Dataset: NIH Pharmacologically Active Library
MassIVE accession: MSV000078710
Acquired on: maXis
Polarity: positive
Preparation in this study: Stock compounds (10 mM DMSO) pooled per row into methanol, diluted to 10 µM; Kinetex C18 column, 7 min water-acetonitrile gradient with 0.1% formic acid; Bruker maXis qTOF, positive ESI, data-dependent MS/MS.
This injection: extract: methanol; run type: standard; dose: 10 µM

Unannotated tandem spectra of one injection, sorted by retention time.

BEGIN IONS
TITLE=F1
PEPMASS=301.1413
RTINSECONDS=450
91.0594 438
118.0359 466
121.0280 361
129.9839 409
140.0284 419
141.0029 371
148.1074 390
153.0556 523
159.1028 409
165.9819 380
171.0538 533
171.1060 409
172.0784 380
181.0454 380
188.1007 238
197.1164 457
204.0962 533
212.0980 447
212.2311 438
216.1347 380
230.1514 837
231.1691 419
231.7883 380
244.0617 361
245.1668 209
246.1822 999
256.1386 257
258.1238 333
273.1419 333
278.8059 361
285.1495 342
286.0443 485
286.2126 419
287.2136 438
299.2169 295
299.2994 390
END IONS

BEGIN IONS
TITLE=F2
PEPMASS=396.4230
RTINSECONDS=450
95.0936 542
97.8895 327
117.1273 319
130.1540 379
147.1111 284
149.1265 327
160.1187 405
175.1467 680
183.1006 276
204.1758 388
209.0998 276
210.1199 250
217.1835 431
225.0442 336
232.2006 474
243.0583 370
248.9805 370
251.0117 267
252.1595 310
263.2559 327
267.2757 431
274.1198 396
282.7882 405
283.0280 749
285.0521 258
286.0510 276
287.0786 258
298.2501 379
299.0619 405
301.1928 405
323.2192 267
340.3593 818
343.7089 258
366.2537 301
394.3488 465
396.4176 999
END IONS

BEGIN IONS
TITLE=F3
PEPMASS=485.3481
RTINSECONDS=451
97.0621 316
105.9538 393
119.0827 290
197.1247 256
207.2131 307
220.0706 222
255.8774 282
272.0902 273
274.8353 239
277.2328 376
283.2402 256
289.2647 299
299.2064 333
305.1853 427
311.2865 265
312.1721 461
319.0567 256
330.1912 239
337.3181 307
340.1168 256
361.1953 256
366.3086 384
381.0751 282
393.3060 341
396.0106 265
403.1163 239
422.2852 299
425.3091 239
433.3801 231
440.3358 333
444.1573 469
463.0929 239
468.9063 282
482.2358 239
483.3029 452
483.3684 999
END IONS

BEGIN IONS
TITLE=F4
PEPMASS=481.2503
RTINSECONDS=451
109.0992 581
128.9556 581
129.9906 854
185.8933 726
186.1187 690
189.0929 926
198.1293 618
212.1299 818
241.1042 908
255.0598 690
255.2029 890
256.8877 763
260.8748 509
271.2537 654
290.1218 999
294.1429 618
295.1268 581
312.2530 745
313.2210 599
315.1261 581
319.9853 963
325.2800 763
333.3017 963
340.2893 599
351.1771 599
353.2060 490
377.2459 472
437.2671 599
443.2979 781
464.4161 618
465.4345 654
466.2851 527
478.3231 726
478.3797 509
479.3409 745
END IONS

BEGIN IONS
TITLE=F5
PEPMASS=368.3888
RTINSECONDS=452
109.0430 172
109.0971 241
120.0817 157
130.1620 285
131.0845 251
146.0628 187
151.0944 251
174.1209 133
185.1126 212
186.0888 221
199.9545 133
215.0767 246
219.1503 280
239.1457 335
245.1107 162
256.2726 187
257.2770 153
267.8226 187
270.1403 177
284.2058 217
303.1338 167
303.2065 217
305.0323 157
306.1248 148
308.2458 271
308.3018 202
311.1742 177
311.2479 187
312.3196 300
313.3182 182
320.2274 143
328.1509 138
338.2217 138
340.2747 123
366.3581 197
368.3849 999
END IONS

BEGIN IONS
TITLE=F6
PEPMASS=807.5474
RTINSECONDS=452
159.1003 671
162.1171 522
226.9591 999
259.1609 790
261.0998 507
273.1419 567
291.0718 626
309.9886 567
339.2725 611
347.0787 432
365.1210 507
367.2730 462
369.8025 447
372.8325 507
390.8467 477
404.7365 522
434.3336 507
451.1014 626
455.3090 731
467.2398 462
470.2865 462
494.2907 537
541.3513 582
555.4132 492
559.5252 447
561.3818 626
563.3311 537
574.3015 447
579.4980 611
608.3919 447
618.8196 477
626.1145 641
678.8782 775
698.9702 611
761.5467 492
799.8401 507
END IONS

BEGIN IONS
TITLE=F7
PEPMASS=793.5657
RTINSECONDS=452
199.0408 366
203.0653 341
226.9382 341
229.0750 250
236.1693 325
253.1339 416
267.0999 225
284.8538 341
296.8629 383
301.2135 308
305.0949 266
331.2301 325
351.9384 325
352.3044 258
369.3242 341
371.3006 300
398.9034 266
433.2641 300
437.2422 308
449.8594 250
465.8640 275
490.2941 391
495.3356 291
509.8102 233
511.3124 316
518.8109 225
523.3862 225
546.4713 283
565.3785 258
569.2612 275
599.5919 341
658.3743 266
685.4388 266
715.0322 258
756.9189 291
793.5555 999
END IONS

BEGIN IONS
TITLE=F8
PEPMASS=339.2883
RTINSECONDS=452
63.9670 672
95.0801 770
97.0622 720
97.1014 884
105.0706 672
107.0868 426
114.0905 917
115.9627 508
119.0415 262
126.1235 852
134.0937 524
150.1369 770
159.0978 999
164.0719 737
164.1484 491
184.8907 508
204.0763 590
210.1406 540
211.1310 720
222.1275 590
236.1205 884
238.1311 393
241.0888 246
241.8280 246
270.2254 639
309.1412 491
326.1494 573
END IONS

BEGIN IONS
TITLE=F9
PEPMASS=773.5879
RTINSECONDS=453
68.0645 178
158.9598 171
160.9358 146
185.8988 191
204.1446 292
206.2230 164
210.1084 132
216.2752 132
219.1740 999
220.1698 258
226.9501 153
247.1060 132
304.1848 143
305.1958 132
316.1162 150
352.7829 153
356.3847 153
381.7205 209
385.2321 132
397.1999 153
409.2620 143
444.0862 164
474.2791 160
483.5087 160
495.3181 143
500.3408 136
500.7816 139
511.3455 160
587.3104 157
646.3213 136
661.4833 139
713.5217 164
737.5068 153
771.4685 240
771.5728 143
773.5835 345
END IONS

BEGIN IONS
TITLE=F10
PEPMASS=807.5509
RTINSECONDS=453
220.1681 303
226.9502 200
227.9468 271
244.9394 219
265.9724 206
277.9525 284
321.2827 174
362.9185 174
370.3004 322
385.2284 168
420.2713 200
464.7007 239
468.3118 174
480.2711 213
498.2682 219
506.3155 387
528.3478 193
531.4451 187
536.2784 200
562.9629 219
573.2718 290
574.7787 271
586.4376 187
601.3089 251
644.4049 200
684.5795 264
759.9559 200
760.6035 180
790.4562 193
797.0227 193
804.1412 271
804.5250 271
805.0897 200
805.4963 232
805.5980 284
807.5409 999
END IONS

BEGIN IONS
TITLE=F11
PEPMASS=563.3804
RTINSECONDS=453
95.0898 167
109.1054 183
114.0927 128
122.9737 140
123.1106 140
158.9673 198
159.0878 225
173.0956 148
175.1468 140
199.1280 210
202.1163 167
220.8656 175
224.9516 167
247.0716 113
248.2086 117
256.1195 194
283.1667 148
296.1639 152
339.1045 190
340.1646 167
371.2087 163
386.7378 132
423.7427 171
426.2621 148
515.9226 163
520.3581 167
523.3915 183
524.4251 132
525.3199 155
555.4415 140
560.0905 175
560.4344 155
561.3112 136
561.4029 389
561.4465 148
563.3721 999
END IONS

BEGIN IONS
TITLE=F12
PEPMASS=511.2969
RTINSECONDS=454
99.0469 119
107.0734 94
107.0919 129
146.1014 112
148.1196 154
163.1376 112
173.1270 115
175.0296 112
184.8906 103
217.8706 96
226.1205 94
243.1454 103
256.1387 108
265.1876 115
275.1151 627
285.1766 131
295.8010 96
296.1914 117
296.7878 103
315.6919 94
327.0200 117
339.0937 98
346.2637 103
371.3891 103
378.7167 108
393.0379 105
467.3400 126
469.3550 103
469.4326 96
470.4120 94
481.2885 110
495.4601 110
508.3915 101
509.3682 108
509.4332 94
511.2916 999
END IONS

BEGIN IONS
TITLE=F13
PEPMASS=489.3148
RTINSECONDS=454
103.0524 345
130.1564 245
135.1096 292
147.1112 292
149.1339 315
166.1333 257
201.1470 240
216.1787 286
241.1044 280
248.0582 263
256.2247 327
257.1431 216
264.9122 245
265.0591 999
265.2557 234
266.0648 567
267.0644 263
311.2165 222
314.2436 216
319.7790 228
321.1253 789
322.1218 240
329.3132 257
377.1904 608
378.1824 397
411.3344 362
416.2161 216
417.2167 240
426.3527 222
446.3374 228
486.3416 520
486.5160 257
487.3021 257
487.3329 240
487.3830 438
489.3077 315
END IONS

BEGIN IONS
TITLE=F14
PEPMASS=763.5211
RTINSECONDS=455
151.1092 204
184.8853 159
230.2818 204
240.8603 168
249.1566 204
275.0269 263
286.9810 182
302.1575 177
304.9804 186
312.8303 168
314.9850 191
337.1758 168
352.8204 168
371.2472 204
375.3196 150
399.2655 213
405.3336 164
406.7935 150
433.1774 159
439.1966 164
480.2625 177
481.3056 154
483.3076 150
497.2649 164
503.8197 168
505.3130 236
565.3221 154
580.8840 177
598.2626 168
617.2812 223
694.4263 213
699.4865 223
731.4656 182
760.0165 164
761.8229 209
763.5153 999
END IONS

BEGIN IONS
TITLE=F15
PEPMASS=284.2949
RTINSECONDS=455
72.9169 597
98.1221 463
98.9618 443
102.0869 381
108.0561 474
109.0972 340
114.0970 412
117.0542 515
131.0095 494
154.9949 505
158.1554 494
159.0627 463
172.1700 463
172.8627 494
182.0949 433
183.1002 412
184.1114 999
185.1264 515
195.1153 978
196.1162 721
198.1242 484
206.9699 422
210.1240 474
212.1099 484
213.1082 391
213.1447 536
224.1436 505
226.1206 350
234.1277 422
236.1146 391
240.1844 463
243.0679 463
252.2136 371
259.8570 525
269.0719 505
282.2198 515
END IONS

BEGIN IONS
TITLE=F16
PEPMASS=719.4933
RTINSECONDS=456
126.9475 96
129.9931 101
131.0892 99
158.0903 150
193.1558 118
207.1074 115
247.1939 101
261.1323 145
284.2934 99
294.9084 104
308.9630 110
316.1130 112
319.2704 104
385.2209 118
449.2650 110
451.2711 104
481.7907 120
493.6544 150
497.2764 137
505.3318 107
519.2287 112
519.2670 142
551.3498 110
554.3575 126
558.4201 123
561.1184 107
576.2643 112
591.0117 140
603.2732 99
619.3206 120
661.3560 104
669.3395 112
673.5222 101
715.5016 110
716.4443 101
719.4832 999
END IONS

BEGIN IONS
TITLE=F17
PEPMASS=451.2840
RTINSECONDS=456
95.0801 467
106.0892 480
114.0903 597
115.0515 558
125.0974 701
136.1205 649
181.9902 389
184.8963 441
184.9504 584
190.1292 402
199.1029 558
214.1643 428
233.1466 506
258.1912 740
259.1708 467
282.2065 506
285.2843 467
291.1809 532
299.2619 415
317.3138 752
333.2404 506
353.2619 415
356.2648 467
363.2906 571
392.2296 402
393.1881 558
396.2250 571
409.2744 999
411.2136 441
411.2701 571
411.3024 713
413.3434 402
415.4138 571
423.3662 441
449.2481 532
449.2945 636
END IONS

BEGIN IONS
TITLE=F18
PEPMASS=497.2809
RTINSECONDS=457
107.0796 182
135.1192 143
160.0408 150
162.0692 143
163.9217 128
166.1255 203
173.1271 121
189.1205 164
198.1211 153
200.8677 146
203.0627 182
204.9247 121
217.2278 178
223.1345 157
235.0484 193
251.0485 121
286.9947 121
293.1268 125
298.0133 225
312.7917 132
314.0356 171
338.2331 139
341.3112 128
385.1624 146
404.1165 171
413.1855 157
439.1963 132
439.3178 175
440.3270 121
441.2159 289
441.2648 139
442.2173 232
485.3754 139
495.2663 307
495.3611 143
497.2768 999
END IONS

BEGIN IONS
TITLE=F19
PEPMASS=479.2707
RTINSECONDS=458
107.9630 36
120.9231 35
133.0885 51
158.0077 34
159.8973 52
187.1521 39
193.0246 35
201.1132 34
213.1605 36
219.1417 32
230.9287 49
232.0795 39
233.9785 38
251.0431 162
252.0481 135
252.1882 34
253.0503 38
268.0835 38
269.7678 32
302.3687 32
306.0207 33
307.1088 54
308.1155 170
309.1021 37
309.2009 39
348.7943 37
350.0370 40
364.1759 70
416.2458 35
426.2213 35
441.9290 36
461.9890 36
476.9447 35
477.2692 46
477.3032 56
479.2677 999
END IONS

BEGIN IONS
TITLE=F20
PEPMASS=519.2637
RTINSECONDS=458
95.0859 31
107.0858 25
111.1126 26
133.0587 25
147.1233 30
150.1736 33
158.1504 25
174.1264 31
201.9637 29
221.1558 29
237.1157 30
240.9592 34
252.1408 30
264.0706 34
299.1310 29
300.2784 27
307.1097 27
308.1128 28
346.3416 25
363.1637 29
378.2986 30
383.2896 42
401.2048 26
410.2655 28
443.1852 25
449.2733 25
478.1843 30
479.2654 148
503.2256 55
504.2423 43
512.1414 28
513.1960 27
516.3526 45
517.3417 29
517.4091 34
519.2596 999
END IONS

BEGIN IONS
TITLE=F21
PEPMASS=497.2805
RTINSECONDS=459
70.0828 81
121.1005 127
137.1350 89
146.9786 83
147.1186 108
151.0605 98
175.0075 106
201.1613 91
202.9750 93
208.8700 89
208.8988 108
215.7929 98
237.1589 125
247.0126 127
251.8693 91
270.3142 83
278.0326 85
279.1456 114
310.1189 102
311.1186 83
323.2663 87
327.0564 131
355.2664 104
380.2061 91
385.1467 193
396.3878 96
439.1999 181
441.2134 754
442.2180 133
443.2153 83
454.3676 89
484.3896 93
494.4688 96
495.2574 197
495.3281 81
497.2761 999
END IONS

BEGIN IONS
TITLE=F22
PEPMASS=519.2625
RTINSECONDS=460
82.9449 31
121.1005 30
123.1152 37
133.1024 29
172.1126 33
175.1524 30
200.1548 33
212.8121 28
220.2098 41
241.9987 29
251.0424 45
251.1356 52
270.3142 28
279.7045 28
283.2777 45
285.1971 49
309.1032 30
315.7807 39
326.1176 33
329.3172 36
344.8655 32
363.1534 52
363.1768 33
364.1742 34
406.6777 36
419.2444 29
443.4245 34
445.4890 36
458.2664 33
459.3707 38
473.2315 31
503.2201 34
513.2280 31
516.4255 31
517.4498 30
519.2574 999
END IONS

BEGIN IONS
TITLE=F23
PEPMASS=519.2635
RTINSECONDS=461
95.0861 54
109.1036 53
128.0647 57
135.1147 58
147.1162 47
159.1107 49
163.1480 46
235.0517 49
236.1087 47
237.1681 49
249.7325 59
250.7934 59
251.0457 70
251.1362 101
254.8601 43
300.2925 46
307.0991 55
307.1342 75
308.1102 45
309.2038 55
343.2596 54
362.1575 49
364.1709 43
383.3952 46
391.2215 45
417.2458 43
431.4275 47
433.1988 43
435.2103 43
435.2809 43
447.2763 50
482.6566 56
503.2356 62
503.9053 46
517.3629 133
519.2573 999
END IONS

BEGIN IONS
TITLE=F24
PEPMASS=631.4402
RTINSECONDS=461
117.0758 150
147.0100 160
157.0835 202
158.0988 176
159.9655 124
179.1020 144
207.0302 193
208.0424 124
215.0684 131
224.0627 150
251.1591 147
270.1114 131
281.0544 144
284.7906 134
286.0011 215
290.0072 127
355.0588 140
356.3891 180
383.2705 193
427.8506 124
443.6802 127
457.0317 160
476.1023 134
497.2745 127
498.2894 170
520.2592 268
576.3780 209
587.3887 131
588.2670 124
589.1749 124
591.3848 186
600.3782 157
607.4706 150
629.0778 124
629.4073 150
631.4420 999
END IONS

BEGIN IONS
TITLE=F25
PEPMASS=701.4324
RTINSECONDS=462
113.1360 149
149.0903 160
173.0723 139
187.0739 187
226.1448 194
228.1757 163
229.1569 177
238.9161 180
273.1195 163
285.0056 163
313.1653 135
383.1380 135
439.2181 156
461.7756 139
469.9552 156
499.8788 160
519.2428 142
525.2742 156
537.2894 142
589.3120 208
590.3060 253
602.3696 149
617.3807 260
629.3627 146
645.3668 999
646.3629 420
646.3746 593
647.3856 316
655.9114 198
664.3391 219
680.4313 142
697.9565 163
698.4667 191
699.4061 139
699.9087 156
701.4419 371
END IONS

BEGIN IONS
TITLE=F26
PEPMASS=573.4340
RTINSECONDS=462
123.1196 129
147.8293 95
163.0692 90
240.9561 82
246.1906 111
247.2567 85
282.0329 103
345.1761 106
370.1517 88
377.1192 88
388.3725 124
391.2333 85
409.1661 93
412.0579 98
412.2964 100
417.8640 85
422.1839 85
446.0900 108
448.0888 93
461.3053 142
468.0758 103
487.3556 90
497.2611 103
498.2692 88
512.3898 121
517.1676 100
519.2494 95
519.6238 136
566.0946 124
569.5950 121
570.0742 98
570.3834 93
570.4626 118
571.3998 95
571.5122 98
573.4291 999
END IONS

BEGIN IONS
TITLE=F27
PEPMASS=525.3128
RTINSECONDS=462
86.0957 143
109.1014 159
157.9803 193
161.1330 163
163.1454 309
171.1243 199
184.8940 146
185.8936 159
202.1590 139
206.2032 153
213.1082 169
214.1643 163
221.2210 202
223.0900 146
229.1483 146
230.1944 146
245.2294 153
251.1337 153
270.3141 186
275.1095 999
276.1164 166
293.1269 159
297.3437 186
301.1932 149
308.1484 163
351.1888 143
352.8992 139
395.2075 146
463.3420 139
465.3793 146
481.2834 146
482.2889 149
482.3428 173
503.2930 153
523.3977 226
525.3112 524
END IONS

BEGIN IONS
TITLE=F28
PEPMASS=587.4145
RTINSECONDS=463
121.1004 117
123.1217 106
134.1031 95
158.0728 106
185.0777 111
191.1735 148
217.1838 98
226.9535 122
260.7979 114
282.1563 114
299.1242 95
305.1544 103
359.2125 95
361.1730 114
379.3137 106
404.3727 109
414.0843 111
429.2594 106
486.9510 95
499.3623 106
512.1190 103
519.2579 601
519.3557 103
520.2664 244
534.2667 125
536.5648 98
541.3751 119
548.3907 111
548.8336 106
551.4106 148
565.4408 111
583.8961 98
585.3254 109
585.4285 111
585.4979 230
587.4130 999
END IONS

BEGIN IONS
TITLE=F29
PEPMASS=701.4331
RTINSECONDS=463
95.0899 160
132.9875 122
136.0927 145
147.1113 151
149.9079 160
156.1070 127
187.0712 213
188.0760 127
203.0656 122
228.1428 196
251.0738 133
252.0429 125
268.1390 148
344.1707 122
350.0818 133
365.1862 151
441.4565 122
482.2408 122
489.2992 148
497.2812 228
498.2754 130
589.3158 359
590.3264 133
591.3000 133
614.5648 148
615.1570 154
643.5924 136
645.1637 130
645.3645 999
646.3675 397
647.3823 240
657.4294 133
678.5421 157
697.9401 145
699.4377 139
701.4370 125
END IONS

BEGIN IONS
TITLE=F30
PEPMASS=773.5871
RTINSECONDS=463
108.0871 181
115.0707 203
134.0800 208
158.9650 186
203.1380 367
219.1735 973
220.1763 358
221.1736 256
223.0543 217
247.1031 203
268.1422 181
274.1630 199
291.1639 190
293.1814 203
299.2206 217
303.1793 371
305.1948 358
306.1810 186
314.7838 234
416.2662 270
440.3322 243
446.7415 195
454.2782 203
494.3534 199
509.3347 323
509.4829 230
514.9651 212
519.2551 331
538.4106 181
607.6418 168
694.0072 186
712.7198 181
726.4522 199
731.4553 270
770.5779 168
773.5917 999
END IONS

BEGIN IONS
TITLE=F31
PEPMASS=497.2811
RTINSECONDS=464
95.0821 192
96.9427 170
107.9713 214
120.0906 170
122.1101 275
171.1217 196
173.1219 209
177.1626 192
185.8773 192
191.1736 188
202.8614 192
210.1144 179
217.1985 266
233.1907 192
244.1740 188
248.1650 179
251.0359 201
287.8315 196
291.1232 175
302.2442 196
309.1240 222
314.1556 192
315.7027 205
325.9816 192
333.7675 201
352.9104 288
355.2587 231
363.2072 244
369.2102 275
370.2113 262
370.9024 205
441.2090 301
442.2145 205
445.2199 209
495.2522 179
497.2784 999
END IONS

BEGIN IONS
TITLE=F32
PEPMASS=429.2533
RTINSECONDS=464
93.0686 228
95.0840 228
101.0578 280
121.0961 160
130.8660 183
134.0913 240
149.1364 245
150.0883 274
151.1436 251
159.1181 160
165.1318 160
167.9883 223
171.0800 291
208.1112 166
226.9445 205
232.2130 188
239.9439 194
244.8306 188
246.9249 160
247.1845 200
247.2346 240
267.0255 177
271.1918 251
279.1986 205
293.1297 999
294.1328 188
311.2729 188
339.1672 257
340.1833 234
366.2329 217
369.0150 131
386.2335 217
405.8911 223
409.3510 183
426.4146 143
427.3053 228
END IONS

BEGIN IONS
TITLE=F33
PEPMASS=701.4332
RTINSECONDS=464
145.0568 130
153.0804 153
173.1298 121
184.8909 175
221.1588 175
228.1486 165
229.1567 153
233.0266 127
267.0092 172
273.1653 134
275.1129 175
287.8011 188
335.3730 134
339.2552 143
355.0658 143
355.2025 156
357.2160 140
380.2097 140
439.1969 137
441.2223 134
443.2105 130
493.3449 159
495.3718 140
510.3324 175
537.3536 140
589.3032 226
618.3762 305
633.1475 143
645.1031 159
645.3658 999
646.3759 207
647.3854 150
648.3958 124
698.4448 127
698.4722 143
699.4626 248
END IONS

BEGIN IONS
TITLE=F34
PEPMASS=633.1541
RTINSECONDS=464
123.0776 177
149.0635 190
158.9575 186
163.1428 205
179.9769 177
184.8882 181
195.1153 205
206.2032 274
208.0365 186
223.0530 293
225.0654 381
247.2002 186
262.1304 228
269.0034 404
293.8737 209
299.0657 260
302.7358 181
346.1528 190
357.0693 228
358.0817 200
375.8792 228
441.0677 223
509.3257 251
521.2581 181
568.3522 228
574.3118 237
583.1989 195
591.4399 228
592.9004 200
593.4745 237
595.3795 200
614.3575 195
630.1910 181
631.1757 218
631.4348 613
633.1457 999
END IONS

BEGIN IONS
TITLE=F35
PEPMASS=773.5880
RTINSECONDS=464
177.1070 103
199.7916 126
201.1217 100
203.1564 196
216.1701 160
219.1731 999
220.1753 180
221.1647 103
226.9493 178
268.0087 103
272.7838 126
276.2763 124
295.1819 131
304.1331 118
304.1782 111
304.9771 134
305.1884 121
329.1581 111
356.0320 175
368.3538 126
383.3131 116
417.2292 121
429.3048 131
455.3054 103
477.2622 126
512.3533 118
512.6642 136
520.2452 113
726.1680 126
727.3109 106
750.9902 103
769.8157 147
770.4398 131
771.4765 209
771.5452 142
773.5797 765
END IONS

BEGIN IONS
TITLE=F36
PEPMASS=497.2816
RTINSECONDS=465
91.0481 145
162.9065 172
165.1318 145
184.8773 137
215.7840 149
222.1011 198
233.1523 145
236.8829 179
247.1250 179
252.0493 133
269.1862 137
291.1028 137
296.8016 168
318.7954 191
365.8597 164
369.2125 153
370.2050 290
372.2068 183
395.1759 137
408.7874 149
408.9766 187
409.8022 137
433.9030 133
441.2077 355
442.2183 137
453.3454 217
457.3250 179
459.7205 156
495.3694 240
495.4249 133
497.2796 999
END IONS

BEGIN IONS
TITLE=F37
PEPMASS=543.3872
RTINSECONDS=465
94.0620 106
95.0821 98
134.1054 101
143.0144 101
147.1330 151
150.1347 172
162.0971 125
181.0918 114
184.8960 130
194.7821 111
197.0775 151
208.1370 109
219.2038 93
222.1278 154
223.0989 93
244.1273 125
252.1725 95
257.2263 135
261.1902 111
289.1399 103
291.1571 127
301.1310 148
342.6732 103
375.2312 151
443.2147 103
458.2661 95
496.5553 109
497.3584 117
502.3111 111
503.1859 117
507.3601 132
538.1844 95
541.3381 95
541.4304 159
541.4416 193
543.3862 999
END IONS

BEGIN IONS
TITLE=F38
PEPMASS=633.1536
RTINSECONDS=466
129.9795 193
148.8934 193
171.0280 251
171.1035 212
182.9312 241
184.0312 198
211.0416 319
223.0751 203
224.0632 526
225.0534 212
249.1442 232
268.9989 198
281.0539 227
281.1743 193
288.1457 222
297.0726 212
301.0595 193
303.1515 236
326.9698 193
352.9029 208
356.0869 208
356.1897 222
361.0143 193
377.1846 198
441.2725 222
444.1580 208
518.7164 212
519.2650 270
524.3482 256
548.5399 198
550.4388 208
593.4104 217
631.3849 970
631.4337 782
631.5858 241
633.1484 999
END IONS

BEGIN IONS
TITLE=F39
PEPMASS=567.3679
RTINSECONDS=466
117.0714 159
141.0724 198
153.0681 148
156.9886 191
157.0998 279
158.9524 180
181.9848 159
185.8827 155
192.0304 176
211.0936 155
213.1664 166
219.1721 590
221.1499 166
235.1217 169
237.1250 152
238.1160 155
244.1428 148
249.1240 166
251.1387 198
287.2139 236
363.2621 734
364.2761 176
368.3462 169
379.2013 152
391.3787 184
433.8532 215
455.2841 180
511.2596 152
525.3924 176
526.5107 176
551.3545 169
564.3705 427
564.4034 176
564.5325 176
565.4653 162
567.3716 999
END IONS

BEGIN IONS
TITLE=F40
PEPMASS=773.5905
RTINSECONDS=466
107.0467 85
162.9319 94
163.1047 102
173.1193 96
182.0788 90
201.1358 105
203.1429 92
219.1723 999
220.1728 160
240.1012 98
244.1335 90
249.1333 96
277.1271 96
279.1753 124
298.2401 105
303.1515 94
305.1961 132
306.1984 96
314.1909 87
316.1343 122
371.3011 126
384.2060 98
402.8572 109
414.0276 83
455.2927 171
494.3622 81
509.3661 169
511.3566 111
539.3810 90
551.3498 115
586.6359 92
649.4529 81
771.1968 92
771.5030 188
771.5804 113
773.5798 613
END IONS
